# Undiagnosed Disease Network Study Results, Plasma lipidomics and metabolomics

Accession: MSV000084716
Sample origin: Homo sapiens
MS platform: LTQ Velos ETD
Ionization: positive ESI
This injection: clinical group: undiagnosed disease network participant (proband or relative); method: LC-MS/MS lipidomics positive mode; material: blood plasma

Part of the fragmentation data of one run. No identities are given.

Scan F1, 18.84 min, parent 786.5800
184.0458 : 999, 185.0606 : 422, 186.0639 : 375, 187.0192 : 71, 645.5858 : 63, 743.5629 : 88

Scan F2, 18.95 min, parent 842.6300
184.2083 : 34, 655.5995 : 40, 656.7090 : 35, 657.6182 : 180, 659.5860 : 74, 783.5228 : 748, 784.6460 : 999, 804.5571 : 71, 805.7085 : 49

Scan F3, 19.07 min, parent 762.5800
124.9996 : 37, 184.0732 : 999, 185.0768 : 447, 186.0776 : 450, 187.0811 : 113

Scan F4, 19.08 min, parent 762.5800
184.0751 : 999, 185.1139 : 529, 186.0961 : 654, 187.1282 : 121

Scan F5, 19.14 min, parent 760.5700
184.0490 : 999, 185.0472 : 295, 186.0558 : 112

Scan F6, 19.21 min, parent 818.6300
184.0415 : 999, 185.0425 : 28, 532.2840 : 22, 633.5508 : 31, 635.6635 : 54, 677.6243 : 25, 759.6102 : 269, 760.6386 : 698, 780.6747 : 103

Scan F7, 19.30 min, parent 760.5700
184.0585 : 999, 185.0508 : 279, 186.0835 : 117

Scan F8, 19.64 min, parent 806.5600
146.9818 : 433, 184.0734 : 54, 491.2537 : 28, 601.5190 : 245, 623.5010 : 999, 747.4940 : 559, 806.5677 : 338

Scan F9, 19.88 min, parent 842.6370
184.1791 : 53, 458.3749 : 59, 657.6042 : 200, 701.8481 : 42, 782.7817 : 55, 783.6844 : 183, 784.6504 : 999

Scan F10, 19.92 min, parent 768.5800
184.0597 : 999, 185.0445 : 255, 186.0445 : 80, 481.3701 : 23, 526.3527 : 27, 527.2847 : 60, 528.4966 : 50, 585.4562 : 25, 587.6422 : 46, 588.5490 : 26, 627.5438 : 236, 709.6779 : 76, 710.7099 : 28

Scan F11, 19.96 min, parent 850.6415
184.1257 : 51, 488.4407 : 28, 544.4276 : 353, 551.6895 : 42, 566.3101 : 116, 570.4778 : 43, 577.5867 : 48, 609.4927 : 33, 627.6693 : 164, 651.5719 : 29, 667.4359 : 81, 704.6980 : 29, 733.6166 : 38, 747.2187 : 22, 761.7852 : 27, 763.4614 : 57, 765.6925 : 143, 768.5281 : 67, 789.5549 : 22, 790.6968 : 128, 791.5766 : 700, 792.5973 : 999, 806.8065 : 26, 807.6371 : 69, 814.8671 : 47, 818.7150 : 77, 832.9280 : 35, 833.8129 : 86

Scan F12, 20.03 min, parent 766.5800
184.0127 : 295, 526.2810 : 36, 625.4840 : 999, 705.5083 : 23, 706.4823 : 285, 707.4809 : 174

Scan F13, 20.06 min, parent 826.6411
184.0492 : 125, 391.3518 : 46, 462.4650 : 29, 518.3328 : 43, 570.6508 : 56, 586.1741 : 35, 641.5402 : 78, 643.3484 : 68, 739.4574 : 53, 741.7423 : 37, 751.0160 : 34, 767.6124 : 318, 768.6437 : 999, 792.6404 : 23, 808.6898 : 23

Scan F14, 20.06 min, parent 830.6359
184.0662 : 30, 504.3748 : 91, 647.6155 : 69, 770.7828 : 103, 771.5722 : 999, 772.6417 : 856, 794.5714 : 26

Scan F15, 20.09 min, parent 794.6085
184.0518 : 999, 184.9016 : 31, 611.5335 : 207, 734.7890 : 61, 735.5231 : 959

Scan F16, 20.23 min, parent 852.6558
490.3090 : 55, 610.3628 : 48, 702.1057 : 37, 711.5208 : 27, 735.9194 : 28, 770.6973 : 62, 792.4448 : 50, 793.6696 : 171, 794.7239 : 999, 796.4111 : 34, 802.8262 : 29, 817.4665 : 23, 833.5573 : 35, 834.9059 : 108

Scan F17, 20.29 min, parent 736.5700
184.0635 : 999, 185.0361 : 284, 186.0596 : 100

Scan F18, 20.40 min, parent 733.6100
184.0822 : 999, 185.1664 : 278, 186.1034 : 108, 715.6583 : 152

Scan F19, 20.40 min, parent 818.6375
184.0462 : 217, 759.6117 : 198, 760.6386 : 999

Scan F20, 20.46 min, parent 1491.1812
731.6401 : 504, 745.7191 : 27, 760.6104 : 781, 774.6755 : 91, 943.6919 : 999, 944.3148 : 23

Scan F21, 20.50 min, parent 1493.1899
731.6660 : 264, 732.6736 : 463, 733.7561 : 263, 745.6683 : 26, 747.8553 : 30, 760.6201 : 387, 761.6509 : 780, 762.6548 : 350, 774.6786 : 46, 775.8035 : 86, 776.7909 : 37, 943.6556 : 363, 944.7659 : 999, 945.7153 : 680, 1434.3357 : 22

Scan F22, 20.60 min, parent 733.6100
125.0002 : 23, 184.0732 : 999, 185.0770 : 260, 186.0777 : 105

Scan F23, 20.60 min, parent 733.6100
184.0364 : 999, 185.0285 : 303, 186.0160 : 109, 715.6353 : 154

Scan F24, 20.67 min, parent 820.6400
184.0605 : 999, 637.6006 : 175, 761.5529 : 804, 762.6001 : 243, 782.4730 : 39

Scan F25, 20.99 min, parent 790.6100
124.9997 : 35, 184.0732 : 999, 185.0769 : 431, 186.0777 : 434, 187.0808 : 89

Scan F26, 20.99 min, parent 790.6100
184.0838 : 999, 185.0743 : 422, 186.0587 : 396, 187.0287 : 84

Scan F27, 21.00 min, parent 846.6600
184.1001 : 231, 605.6656 : 32, 787.8777 : 183, 788.6882 : 999, 808.7437 : 180, 809.5744 : 34

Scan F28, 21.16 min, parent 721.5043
184.1580 : 999, 185.2171 : 243, 187.1813 : 55, 283.2691 : 94, 438.6997 : 31, 466.2632 : 28, 523.5465 : 80, 549.8521 : 69, 577.5179 : 78, 580.7423 : 125, 591.7923 : 44, 596.7433 : 122, 597.5999 : 151, 623.8133 : 84, 643.6902 : 27, 662.4959 : 104, 663.6550 : 193, 677.7065 : 63, 704.5494 : 165

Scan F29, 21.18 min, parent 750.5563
146.9819 : 91, 184.0731 : 477, 185.0768 : 85, 186.0773 : 24, 387.2907 : 21, 439.2035 : 24, 495.2657 : 543, 551.3284 : 999, 604.5341 : 21, 607.3911 : 681, 626.5156 : 37, 663.4537 : 164

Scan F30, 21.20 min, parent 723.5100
184.0358 : 85, 598.6347 : 126, 599.5892 : 183, 608.6718 : 20, 625.5707 : 71, 663.5057 : 559, 664.5024 : 999, 665.5152 : 23, 666.2378 : 22

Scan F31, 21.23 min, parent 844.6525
184.0528 : 460, 256.2371 : 33, 269.1268 : 38, 270.1834 : 26, 341.3018 : 23, 502.5273 : 31, 550.4087 : 66, 640.1066 : 25, 659.6318 : 416, 661.6377 : 77, 686.4288 : 26, 760.5273 : 92, 784.3449 : 34, 785.6006 : 939, 786.6216 : 999, 787.3771 : 31, 806.7381 : 30, 812.7328 : 69

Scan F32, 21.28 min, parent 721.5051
132.8429 : 42, 141.8622 : 35, 182.2163 : 37, 184.0731 : 999, 185.0766 : 279, 186.0773 : 174, 196.7901 : 50, 285.2973 : 39, 363.2881 : 44, 400.1865 : 35, 403.1278 : 32, 409.9948 : 42, 466.3123 : 41, 492.9663 : 32, 651.5926 : 43, 665.1446 : 40

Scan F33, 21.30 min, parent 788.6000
184.0347 : 999, 185.0109 : 219, 186.0431 : 45, 504.2438 : 27

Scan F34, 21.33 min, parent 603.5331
133.0289 : 46, 135.0403 : 77, 137.0088 : 52, 147.0700 : 47, 149.0876 : 77, 151.1753 : 26, 161.0816 : 56, 163.0875 : 86, 165.1734 : 29, 171.1174 : 27, 175.1363 : 89, 177.0968 : 64, 189.1708 : 55, 191.1760 : 26, 193.1808 : 34, 203.1661 : 29, 217.2350 : 26, 245.1685 : 127, 249.2772 : 88, 263.1629 : 557, 267.3096 : 276, 301.1936 : 60, 319.2268 : 595, 341.2766 : 32, 529.4531 : 176, 547.5027 : 89, 585.4652 : 33, 603.5255 : 999

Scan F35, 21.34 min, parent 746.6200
184.0125 : 713, 185.0070 : 105, 603.5394 : 101, 604.5621 : 147, 605.5133 : 999, 728.5802 : 86

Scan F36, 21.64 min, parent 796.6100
184.0875 : 999, 185.0909 : 173, 186.1746 : 41, 526.3414 : 42, 527.3746 : 80, 528.4288 : 33, 613.6650 : 23, 736.6077 : 74, 737.5693 : 158

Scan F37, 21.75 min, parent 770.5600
184.0085 : 518, 502.2984 : 48, 629.5223 : 999, 710.5175 : 136, 711.4877 : 42

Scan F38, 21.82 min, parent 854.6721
184.0459 : 57, 208.0043 : 41, 412.4340 : 28, 492.4872 : 34, 494.4222 : 54, 518.4818 : 54, 520.3188 : 76, 588.2020 : 26, 588.8160 : 44, 629.4548 : 23, 669.5123 : 66, 671.5076 : 114, 713.4692 : 35, 724.4463 : 44, 749.0427 : 36, 769.7485 : 100, 770.6230 : 43, 794.5181 : 84, 795.4560 : 330, 796.6526 : 999, 818.6941 : 37, 819.5587 : 27, 822.8613 : 71, 825.0533 : 24, 825.6873 : 75, 836.3862 : 67, 848.5710 : 35, 854.6594 : 194

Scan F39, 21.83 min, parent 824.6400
184.0725 : 999, 185.0614 : 224, 186.0562 : 80, 640.5903 : 29, 641.6202 : 49, 764.5963 : 110, 765.6310 : 330, 781.5924 : 22

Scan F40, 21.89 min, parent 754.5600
361.2508 : 145, 362.2341 : 246, 363.2437 : 139, 392.2682 : 679, 393.2621 : 999, 394.2527 : 543, 613.5231 : 26, 735.6030 : 47, 736.5339 : 280

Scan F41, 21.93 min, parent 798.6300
184.0872 : 999, 185.0629 : 156, 186.0827 : 41, 798.6180 : 43

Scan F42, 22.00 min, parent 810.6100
124.9996 : 22, 146.9818 : 291, 184.0732 : 999, 185.0771 : 20, 361.2737 : 75, 392.2927 : 21, 605.5499 : 147, 626.5766 : 38, 627.5311 : 324, 750.5729 : 33, 751.5236 : 215, 810.5988 : 143

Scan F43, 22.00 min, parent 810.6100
184.0477 : 96, 392.3172 : 26, 627.6060 : 184, 749.6328 : 20, 750.8643 : 224, 751.6657 : 978, 752.5952 : 999

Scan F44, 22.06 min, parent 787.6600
184.0183 : 999, 185.0355 : 149, 186.0681 : 51, 769.7195 : 163

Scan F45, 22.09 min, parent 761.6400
184.1004 : 999, 185.0926 : 252, 186.1114 : 136, 743.7944 : 173

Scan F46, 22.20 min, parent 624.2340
147.0657 : 77, 149.0449 : 480, 167.0555 : 88, 207.0323 : 152, 209.0120 : 55, 221.0845 : 999, 225.0429 : 797, 227.0221 : 25, 239.0951 : 390, 281.0510 : 299, 285.0090 : 20, 295.1032 : 253, 299.0616 : 266, 313.1143 : 35, 341.0189 : 29, 355.0699 : 77, 359.0281 : 28, 369.1221 : 62

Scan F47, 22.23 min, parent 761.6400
184.0336 : 999, 185.0207 : 250, 185.9901 : 96, 743.6541 : 175

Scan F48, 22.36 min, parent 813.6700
184.1012 : 999, 185.1176 : 262, 186.1734 : 65, 794.8171 : 68, 795.7580 : 187

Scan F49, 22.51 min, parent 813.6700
184.0805 : 999, 185.1187 : 229, 186.0435 : 77, 753.0399 : 25, 753.7217 : 38, 754.6331 : 32, 755.5709 : 74, 794.6881 : 36, 795.6979 : 237

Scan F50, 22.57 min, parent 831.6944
184.0054 : 999, 813.7272 : 88

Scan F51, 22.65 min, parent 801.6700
184.0449 : 999, 185.0689 : 196, 186.0763 : 55, 782.7463 : 95, 783.7350 : 139
